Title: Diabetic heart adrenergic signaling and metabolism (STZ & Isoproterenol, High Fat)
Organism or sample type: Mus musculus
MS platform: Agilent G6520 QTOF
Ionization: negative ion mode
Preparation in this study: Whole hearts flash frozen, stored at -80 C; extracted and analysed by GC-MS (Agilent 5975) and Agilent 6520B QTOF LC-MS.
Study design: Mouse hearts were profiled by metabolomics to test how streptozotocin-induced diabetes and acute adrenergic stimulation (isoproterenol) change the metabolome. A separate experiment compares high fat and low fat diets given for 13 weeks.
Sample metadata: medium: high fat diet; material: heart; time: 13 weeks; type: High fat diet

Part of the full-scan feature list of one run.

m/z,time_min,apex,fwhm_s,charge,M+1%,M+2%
386.954,18.94,1.4e3,7,-,-,-
349.005,18.96,3.9e3,7,1,13,-
154.984,18.96,3.3e3,13,-,-,-
600.087,18.96,3.1e3,10,-,-,-
313.025,18.96,2.3e3,11,-,-,-
565.026,18.96,2.0e3,11,1,25,-
138.979,18.96,1.3e3,8,-,-,-
348.009,18.96,9.8e2,7,-,-,-
159.001,18.98,3.7e3,9,-,-,-
278.024,18.98,2.8e3,9,-,-,-
170.958,18.98,1.8e3,11,-,-,-
174.960,18.98,1.6e3,14,-,-,-
535.014,18.98,1.1e3,11,-,-,-
158.005,18.98,1.0e3,8,-,-,-
240.988,18.98,8.5e2,15,-,-,-
136.976,18.99,1.7e3,13,-,-,-
72.988,18.99,1.3e3,10,-,-,-
542.045,18.99,1.1e3,10,-,-,-
572.060,18.99,8.6e2,7,-,-,-
74.018,19.03,1.4e3,14,-,-,-
275.204,19.04,8.9e2,11,-,-,-
237.976,19.06,1.5e3,23,-,-,-
134.885,19.08,9.3e2,56,-,-,-
598.009,19.14,3.1e3,11,1,23,14
395.069,19.14,1.7e3,9,-,-,-
338.050,19.16,2.7e3,9,-,-,-
313.954,19.16,2.2e3,20,-,-,-
146.035,19.16,1.2e3,6,-,-,-
568.042,19.16,1.1e3,10,-,-,-
481.082,19.18,1.6e3,8,1,26,-
346.040,19.18,9.9e2,11,-,-,-
812.047,19.18,9.0e2,6,-,-,-
231.011,19.19,4.3e3,5,-,-,-
286.954,19.21,3.2e3,9,-,-,-
480.991,19.21,2.7e3,8,-,-,-
496.967,19.21,1.7e3,6,-,-,-
234.904,19.21,1.1e3,9,-,-,-
354.039,19.21,8.8e2,8,-,-,-
462.924,19.22,3.4e3,12,1,27,-
332.964,19.22,2.2e3,9,-,-,-
444.916,19.22,1.8e3,12,-,-,-
536.072,19.22,1.8e3,7,-,-,-
348.929,19.22,1.5e3,13,-,-,-
466.996,19.22,1.4e3,7,-,-,-
473.026,19.24,2.1e3,7,-,-,-
410.943,19.24,1.7e3,14,-,-,-
438.966,19.24,1.2e3,5,-,-,-
305.030,19.24,1.1e3,21,-,-,-
470.910,19.24,8.6e2,11,-,-,-
587.082,19.26,4.9e3,11,1,25,-
78.953,19.26,4.8e3,18,-,-,-
300.033,19.26,4.7e3,10,1,15,-
192.977,19.26,3.7e3,10,-,-,-
371.000,19.26,2.3e3,10,-,-,-
526.971,19.26,1.2e3,7,-,-,-
351.038,19.27,2.8e3,9,-,-,-
424.952,19.27,2.6e3,9,-,-,-
166.964,19.27,8.4e2,6,-,-,-
1035.969,19.27,8.3e2,7,-,-,-
212.949,19.29,4.5e3,9,-,-,-
248.969,19.29,4.1e3,8,1,10,-
354.941,19.29,8.6e2,8,-,-,-
452.997,19.31,3.1e3,8,-,-,-
495.038,19.31,2.4e3,9,-,-,-
437.037,19.31,2.2e3,9,-,-,-
468.971,19.31,1.5e3,7,-,-,-
290.929,19.31,9.7e2,11,-,-,-
282.955,19.31,9.1e2,9,-,-,-
529.080,19.32,3.6e3,8,-,-,-
822.072,19.32,1.9e3,12,-,-,-
334.934,19.32,1.4e3,13,-,-,-
404.922,19.32,1.2e3,11,-,-,-
321.031,19.32,1.1e3,9,-,-,-
264.025,19.32,1.0e3,5,-,-,-
547.035,19.32,9.1e2,9,-,-,-
792.104,19.32,8.6e2,11,1,41,-
525.050,19.34,4.4e3,7,-,-,-
391.552,19.34,2.3e3,11,2,46,-
174.940,19.34,1.5e3,15,-,-,-
190.961,19.34,1.5e3,10,-,-,-
454.963,19.34,1.3e3,8,-,-,-
496.998,19.34,9.8e2,9,-,-,-
617.092,19.36,4.8e3,9,1,25,12
168.980,19.36,3.5e3,19,-,-,-
549.034,19.36,3.4e3,8,-,-,-
398.991,19.36,2.5e3,8,-,-,-
361.040,19.36,1.7e3,8,-,-,-
222.987,19.36,1.1e3,12,-,-,-
129.012,19.36,1.0e3,11,-,-,-
528.033,19.36,8.4e2,12,-,-,-
511.000,19.37,4.4e3,11,1,16,54
556.983,19.37,4.3e3,11,-,-,-
172.996,19.37,3.9e3,10,-,-,-
391.046,19.37,2.0e3,7,-,-,-
542.976,19.37,1.6e3,6,1,23,-
110.999,19.37,1.5e3,9,-,-,-
554.088,19.37,1.4e3,8,-,-,-
771.020,19.37,1.2e3,8,-,-,-
786.991,19.37,1.2e3,8,-,-,-
474.922,19.37,1.1e3,14,-,-,-
